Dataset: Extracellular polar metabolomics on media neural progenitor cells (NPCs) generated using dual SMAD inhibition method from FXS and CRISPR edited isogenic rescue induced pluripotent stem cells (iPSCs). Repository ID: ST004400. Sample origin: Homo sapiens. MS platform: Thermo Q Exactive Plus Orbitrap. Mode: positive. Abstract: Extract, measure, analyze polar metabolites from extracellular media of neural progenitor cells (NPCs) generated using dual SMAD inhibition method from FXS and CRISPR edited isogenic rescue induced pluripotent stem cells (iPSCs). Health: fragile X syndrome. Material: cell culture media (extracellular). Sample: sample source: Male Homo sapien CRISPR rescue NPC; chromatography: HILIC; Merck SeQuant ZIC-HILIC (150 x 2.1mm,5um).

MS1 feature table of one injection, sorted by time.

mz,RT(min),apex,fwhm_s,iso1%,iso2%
225.086,7.59,8.0e4,10,-,-
183.076,7.61,1.9e5,50,-,-
268.084,7.61,1.6e5,18,-,-
127.050,7.61,1.6e5,21,-,-
154.050,7.61,1.4e5,34,-,-
119.049,7.61,1.3e5,24,-,-
189.087,7.61,1.2e5,21,-,-
113.035,7.61,7.9e4,10,-,-
198.010,7.64,2.6e5,23,-,-
282.118,7.64,2.5e5,27,-,-
302.070,7.64,2.2e5,6,-,-
164.092,7.64,1.7e5,34,-,-
182.033,7.64,1.4e5,10,-,-
347.094,7.66,1.6e5,9,-,-
146.129,7.66,1.5e5,40,-,-
174.087,7.66,1.4e5,16,-,-
268.123,7.66,1.2e5,17,-,-
247.140,7.66,1.1e5,6,-,-
284.196,7.66,1.1e5,9,-,-
280.043,7.68,1.6e5,6,-,-
193.133,7.68,1.5e5,118,-,-
343.200,7.68,1.4e5,9,-,-
184.144,7.68,9.2e4,10,-,-
232.108,7.68,7.4e4,6,-,-
268.119,7.71,3.9e5,44,-,-
222.116,7.71,1.2e5,26,-,-
316.189,7.71,1.1e5,13,-,-
221.128,7.71,9.4e4,6,-,-
233.149,7.71,9.2e4,14,-,-
307.026,7.73,2.4e5,11,-,-
316.153,7.73,1.9e5,7,-,-
268.127,7.73,9.8e4,14,-,-
299.174,7.73,9.4e4,6,-,-
233.035,7.76,5.2e5,9,-,-
176.118,7.76,3.5e5,16,-,-
246.097,7.76,1.7e5,16,-,-
234.097,7.76,1.6e5,28,-,-
161.092,7.76,1.4e5,24,-,-
254.149,7.76,1.1e5,28,-,-
272.160,7.76,1.1e5,26,-,-
218.081,7.76,9.0e4,16,-,-
112.112,7.76,8.3e4,14,-,-
156.068,7.78,4.4e5,20,-,-
158.128,7.78,4.1e5,34,-,-
235.072,7.78,3.6e5,14,-,-
267.154,7.78,3.4e5,30,-,-
137.071,7.78,3.1e5,75,-,-
204.086,7.78,2.8e5,75,-,-
259.573,7.78,2.5e5,16,-,-
314.137,7.78,1.6e5,9,-,-
128.090,7.78,1.6e5,28,-,-
198.043,7.78,1.5e5,10,-,-
383.115,7.78,1.2e5,23,-,-
202.107,7.80,4.7e5,21,-,-
384.089,7.80,4.5e5,13,-,-
350.148,7.80,3.5e5,10,-,-
228.086,7.80,3.0e5,17,-,-
156.087,7.80,2.3e5,8,-,-
228.134,7.80,1.4e5,21,-,-
168.149,7.80,1.2e5,11,-,-
214.067,7.80,1.2e5,7,-,-
441.155,7.80,1.1e5,7,-,-
130.106,7.80,1.1e5,11,-,-
105.045,7.80,1.0e5,84,-,-
164.128,7.80,9.6e4,21,-,-
153.121,7.80,9.4e4,16,-,-
182.092,7.83,2.6e5,21,-,-
158.030,7.83,2.5e5,16,-,-
367.164,7.83,1.8e5,18,-,-
88.095,7.83,1.7e5,35,-,-
121.063,7.83,1.3e5,10,-,-
169.541,7.83,1.0e5,8,-,-
206.129,7.83,8.0e4,14,-,-
110.067,7.85,3.4e5,9,-,-
198.087,7.85,2.8e5,17,-,-
199.056,7.85,2.2e5,18,-,-
204.113,7.85,1.5e5,30,-,-
322.098,7.85,1.3e5,10,-,-
107.090,7.87,1.4e5,16,-,-
152.082,7.87,1.3e5,11,-,-
184.108,7.87,1.3e5,71,-,-
234.054,7.87,1.0e5,10,-,-
134.071,7.90,3.5e5,16,-,-
195.122,7.90,1.8e5,11,-,-
210.076,7.90,1.6e5,26,-,-
174.127,7.90,1.4e5,127,-,-
150.102,7.90,1.4e5,20,-,-
183.080,7.90,1.3e5,16,-,-
339.373,7.90,1.2e5,26,-,-
151.061,7.90,1.1e5,74,-,-
148.116,7.90,9.1e4,10,-,-
101.108,7.92,4.6e5,17,-,-
190.097,7.92,4.5e5,17,-,-
82.053,7.92,3.9e5,17,-,-
154.097,7.92,3.9e5,18,-,-
89.108,7.92,3.8e5,122,-,-
212.103,7.92,3.6e5,17,-,-
194.032,7.92,3.0e5,13,-,-
138.066,7.92,2.8e5,23,-,-
148.087,7.92,2.4e5,18,-,-
136.087,7.92,2.4e5,40,-,-
189.113,7.92,2.3e5,11,-,-
318.129,7.92,2.0e5,23,-,-
157.045,7.92,1.8e5,11,-,-
204.179,7.92,1.5e5,26,-,-
150.055,7.92,1.5e5,18,-,-
300.118,7.92,1.5e5,11,-,-
218.092,7.92,1.5e5,21,-,-
180.062,7.92,1.4e5,17,-,-
114.128,7.92,1.3e5,21,-,-
259.128,7.92,1.3e5,17,-,-
289.137,7.92,1.2e5,16,-,-
213.142,7.92,1.1e5,28,-,-
255.155,7.94,3.0e5,30,-,-
256.129,7.94,2.0e5,18,-,-
232.040,7.94,1.5e5,18,-,-
248.233,7.94,1.3e5,14,-,-
136.021,7.94,1.3e5,13,-,-
236.102,7.94,1.1e5,14,-,-
181.028,7.97,2.9e5,16,-,-
127.039,7.97,2.7e5,61,-,-
190.054,7.97,1.8e5,13,-,-
280.043,7.97,1.7e5,11,-,-
235.107,7.97,1.2e5,8,-,-
191.117,7.97,8.9e4,18,-,-
296.065,7.99,4.0e5,11,-,-
290.075,7.99,3.6e5,10,-,-
140.002,7.99,3.6e5,16,-,-
198.076,7.99,2.7e5,52,-,-
435.057,7.99,2.3e5,6,-,-
158.040,7.99,2.2e5,24,-,-
211.552,7.99,2.0e5,7,-,-
146.980,7.99,2.0e5,24,-,-
247.106,7.99,2.0e5,25,-,-
196.116,7.99,1.9e5,37,-,-
244.079,7.99,1.9e5,23,-,-
390.104,7.99,1.7e5,21,-,-
296.020,7.99,1.7e5,10,-,-
282.202,7.99,1.5e5,11,-,-
367.065,7.99,1.5e5,11,-,-
196.108,7.99,1.3e5,21,-,-
261.121,7.99,1.2e5,9,-,-
189.160,7.99,1.2e5,16,-,-
134.117,7.99,1.0e5,16,-,-
131.081,7.99,9.1e4,16,-,-
220.557,8.02,4.9e5,11,-,-
274.139,8.02,4.6e5,17,-,-
239.032,8.02,3.3e5,7,-,-
184.045,8.02,3.2e5,10,-,-
170.032,8.02,2.2e5,7,-,-
143.019,8.02,2.1e5,14,-,-
136.048,8.02,2.1e5,10,-,-
222.181,8.02,1.5e5,16,-,-
215.556,8.02,1.5e5,7,-,-
248.112,8.02,1.4e5,77,-,-
151.039,8.04,3.5e5,11,-,-
124.024,8.04,2.7e5,20,-,-
145.069,8.04,1.8e5,47,-,-
469.079,8.04,1.3e5,14,-,-
385.003,8.04,9.0e4,10,-,-
280.091,8.06,4.9e5,11,-,-
183.047,8.06,3.5e5,6,-,-
365.086,8.06,2.5e5,6,-,-
134.081,8.06,2.3e5,62,-,-
145.049,8.06,2.3e5,44,-,-
167.048,8.06,1.7e5,18,-,-
250.176,8.06,1.5e5,24,-,-
195.133,8.06,1.3e5,8,-,-
106.099,8.06,1.2e5,24,-,-
264.191,8.09,4.4e5,38,-,-
349.108,8.09,4.0e5,8,-,-
198.097,8.09,3.1e5,23,-,-
445.164,8.09,2.4e5,16,-,-
297.116,8.09,2.4e5,21,-,-
118.134,8.09,1.7e5,48,-,-
161.071,8.11,5.3e5,17,-,-
97.029,8.11,3.7e5,33,-,-
294.202,8.11,3.1e5,74,-,-
203.102,8.11,2.8e5,34,-,-
150.091,8.11,1.6e5,11,-,-
219.112,8.11,1.4e5,16,-,-
225.144,8.13,2.9e5,33,-,-
180.065,8.13,2.0e5,35,-,-
283.122,8.16,3.8e5,146,-,-
254.102,8.16,2.8e5,33,-,-
225.087,8.16,2.7e5,31,-,-
317.112,8.16,2.5e5,14,-,-
216.086,8.16,2.3e5,50,-,-
505.147,8.16,1.8e5,20,-,-
165.066,8.16,1.7e5,31,-,-
193.058,8.16,1.7e5,6,-,-
252.086,8.16,1.2e5,8,-,-
186.076,8.18,4.0e5,23,-,-
273.108,8.18,3.4e5,25,-,-
130.069,8.18,3.4e5,10,-,-
253.165,8.18,3.3e5,13,-,-
252.134,8.18,3.3e5,11,-,-
347.084,8.18,2.9e5,7,-,-
207.635,8.18,2.5e5,7,-,-
119.060,8.18,1.7e5,33,-,-
132.115,8.18,1.6e5,18,-,-
252.191,8.18,1.5e5,11,-,-
164.128,8.18,1.5e5,21,-,-
206.128,8.18,1.5e5,34,-,-
233.092,8.18,1.5e5,125,-,-
164.092,8.18,1.4e5,82,-,-
385.174,8.18,1.4e5,11,-,-
201.087,8.18,1.4e5,35,-,-
174.076,8.18,1.2e5,40,-,-
160.181,8.18,1.2e5,34,-,-
222.988,8.18,1.2e5,14,-,-
156.065,8.20,5.2e5,16,-,-
79.042,8.20,4.7e5,18,-,-
477.161,8.20,3.8e5,13,-,-
223.165,8.20,2.2e5,68,-,-
274.092,8.20,1.9e5,16,-,-
194.081,8.20,1.9e5,43,-,-
306.181,8.20,1.7e5,11,-,-
239.160,8.20,1.6e5,65,-,-
256.129,8.20,1.6e5,8,-,-
177.066,8.20,1.4e5,58,-,-
210.072,8.23,4.7e5,18,-,-
85.042,8.23,4.3e5,14,-,-
463.172,8.23,3.8e5,8,-,-
82.066,8.23,3.7e5,16,-,-
245.113,8.23,3.6e5,38,-,-
358.163,8.23,3.1e5,14,-,-
142.050,8.23,2.9e5,141,-,-
81.034,8.23,2.9e5,17,-,-
126.022,8.23,2.7e5,11,-,-
293.145,8.23,2.5e5,13,-,-
129.139,8.23,2.0e5,122,-,-
189.045,8.23,1.7e5,10,-,-
270.097,8.23,1.6e5,30,-,-
339.166,8.23,1.5e5,11,-,-
664.115,8.25,3.4e5,10,-,-
461.183,8.25,3.1e5,16,-,-
226.049,8.25,2.5e5,23,-,-
193.154,8.25,1.9e5,145,-,-
250.176,8.25,1.7e5,34,-,-
175.119,8.25,1.6e5,40,-,-
217.118,8.25,1.5e5,80,-,-
213.142,8.25,1.5e5,27,-,-
295.176,8.27,5.0e5,14,-,-
317.103,8.27,4.0e5,18,-,-
196.144,8.27,3.6e5,14,-,-
179.154,8.27,3.2e5,45,-,-
277.165,8.27,3.1e5,11,-,-
84.048,8.27,2.5e5,8,-,-
279.181,8.27,2.2e5,10,-,-
485.153,8.27,2.2e5,16,-,-
220.144,8.27,2.0e5,21,-,-
315.127,8.27,1.9e5,20,-,-
230.113,8.27,1.8e5,8,-,-
184.097,8.27,1.7e5,31,-,-
214.107,8.27,1.6e5,37,-,-
253.118,8.27,1.6e5,40,-,-
185.128,8.27,1.4e5,50,-,-
192.113,8.30,3.7e5,80,-,-
83.050,8.30,3.4e5,25,-,-
94.065,8.30,3.3e5,23,-,-
208.108,8.30,2.7e5,24,-,-
149.083,8.30,2.7e5,21,-,-
254.149,8.30,2.6e5,16,-,-
132.149,8.30,2.2e5,108,-,-
235.107,8.30,2.1e5,47,-,-
168.113,8.30,1.9e5,37,-,-
192.065,8.30,1.8e5,93,-,-
203.223,8.30,1.5e5,48,-,-
130.065,8.32,4.3e5,17,-,-
237.123,8.32,3.3e5,33,-,-
156.113,8.32,3.2e5,31,-,-
240.134,8.32,3.1e5,10,-,-
219.112,8.32,2.2e5,28,-,-
184.108,8.32,2.2e5,23,-,-
222.123,8.32,2.1e5,40,-,-
183.076,8.32,1.7e5,47,-,-
178.086,8.32,1.7e5,23,-,-
84.037,8.32,1.7e5,11,-,-
210.112,8.32,1.4e5,77,-,-
214.155,8.32,1.3e5,33,-,-
236.103,8.32,1.2e5,40,-,-
88.112,8.34,4.3e5,30,-,-
206.025,8.34,3.9e5,8,-,-
112.076,8.34,3.7e5,24,-,-
191.186,8.34,3.5e5,60,-,-
533.156,8.34,2.2e5,10,-,-
251.102,8.34,2.0e5,74,-,-
119.118,8.34,1.7e5,131,-,-
122.060,8.34,1.6e5,44,-,-
198.123,8.34,1.4e5,67,-,-
212.111,8.34,1.1e5,20,-,-
268.127,8.34,1.1e5,20,-,-
134.118,8.34,1.0e5,16,-,-
165.102,8.37,4.7e5,85,-,-
130.086,8.37,4.4e5,30,-,-
225.053,8.37,3.5e5,17,-,-
358.217,8.37,2.8e5,41,-,-
116.034,8.37,2.8e5,11,-,-
316.189,8.37,2.3e5,9,-,-
121.076,8.37,2.1e5,66,-,-
360.149,8.37,2.0e5,13,-,-
138.091,8.37,1.9e5,46,-,-
204.113,8.37,1.5e5,27,-,-
320.160,8.37,1.5e5,18,-,-
224.091,8.37,1.5e5,28,-,-
511.161,8.37,1.4e5,11,-,-
106.099,8.37,1.4e5,148,-,-
161.092,8.37,1.3e5,27,-,-
236.112,8.37,1.3e5,84,-,-
270.097,8.37,1.0e5,6,-,-
209.128,8.37,8.9e4,10,-,-
257.113,8.39,3.6e5,30,-,-
155.042,8.39,2.8e5,20,-,-
228.134,8.39,2.4e5,36,-,-
268.186,8.39,2.3e5,58,-,-
241.118,8.39,2.2e5,40,-,-
527.139,8.39,1.6e5,7,-,-
213.087,8.39,1.2e5,38,-,-
130.098,8.39,1.1e5,51,-,-
236.091,8.42,2.3e5,48,-,-
142.134,8.42,2.2e5,72,-,-
301.099,8.42,1.8e5,6,-,-
146.129,8.42,1.5e5,74,-,-
161.128,8.42,1.2e5,76,-,-
255.133,8.42,1.0e5,16,-,-
322.139,8.42,9.3e4,10,-,-
203.081,8.44,1.1e5,47,-,-
73.085,8.44,1.1e5,131,-,-
207.076,8.44,1.0e5,76,-,-
222.076,8.46,2.7e5,24,-,-
177.024,8.46,2.3e5,11,-,-
180.065,8.46,1.8e5,28,-,-
221.128,8.46,1.1e5,20,-,-
220.096,8.46,1.1e5,39,-,-
242.102,8.46,9.0e4,13,-,-
195.076,8.49,2.9e5,33,-,-
238.071,8.49,2.5e5,26,-,-
219.076,8.49,2.3e5,28,-,-
91.055,8.49,1.9e5,70,-,-
256.081,8.49,1.7e5,43,-,-
247.106,8.49,1.5e5,81,-,-
207.113,8.49,1.3e5,48,-,-
248.139,8.49,1.2e5,14,-,-
201.102,8.49,1.2e5,7,-,-
72.045,8.49,1.0e5,20,-,-
197.092,8.51,3.2e5,40,-,-
174.076,8.51,8.7e4,28,-,-
175.086,8.53,2.1e5,21,-,-
158.165,8.53,1.0e5,69,-,-
179.118,8.56,3.4e5,54,-,-
178.133,8.56,2.8e5,44,-,-
249.123,8.56,8.2e4,19,-,-
141.121,8.58,1.7e5,83,-,-
195.133,8.58,1.5e5,17,-,-
87.044,8.58,9.4e4,7,-,-
148.133,8.58,8.8e4,9,-,-
197.128,8.61,2.5e5,68,-,-
142.097,8.61,2.5e5,122,-,-
89.071,8.61,9.0e4,64,-,-
182.165,8.61,8.6e4,31,-,-
76.040,8.63,4.3e5,14,-,-
233.062,8.63,2.4e5,10,-,-
255.043,8.63,1.9e5,16,-,-
112.112,8.63,1.5e5,96,-,-
290.066,8.63,1.2e5,11,-,-
271.021,8.63,1.2e5,11,-,-
103.123,8.63,9.8e4,34,-,-
88.079,8.63,8.6e4,11,-,-
158.117,8.63,8.6e4,67,-,-
196.108,8.63,8.2e4,21,-,-
88.040,8.65,4.3e5,13,-,-
150.014,8.65,4.1e5,17,-,-
180.062,8.65,2.1e5,20,-,-
245.074,8.65,1.2e5,10,-,-
111.075,8.65,8.6e4,9,-,-
178.097,8.65,8.6e4,23,-,-
188.139,8.65,8.2e4,9,-,-
298.197,8.65,7.4e4,11,-,-
246.097,8.65,7.3e4,9,-,-
88.095,8.68,1.3e5,29,-,-
101.035,8.68,1.2e5,7,-,-
231.181,8.68,1.1e5,70,-,-
96.064,8.68,9.0e4,9,-,-
215.081,8.68,8.6e4,26,-,-
249.039,8.68,8.0e4,7,-,-
187.144,8.70,4.7e5,6,-,-
148.060,8.70,2.0e5,19,-,-
119.060,8.70,1.7e5,29,-,-
178.086,8.70,1.3e5,27,-,-
146.137,8.70,1.2e5,17,-,-
176.070,8.70,1.1e5,46,-,-
169.046,8.70,1.0e5,11,-,-
100.051,8.70,9.4e4,10,-,-
134.117,8.70,7.3e4,40,-,-
152.082,8.70,7.2e4,14,-,-
144.138,8.70,6.7e4,10,-,-
160.181,8.72,1.3e5,97,-,-
150.091,8.72,1.1e5,43,-,-
136.056,8.72,1.1e5,41,-,-
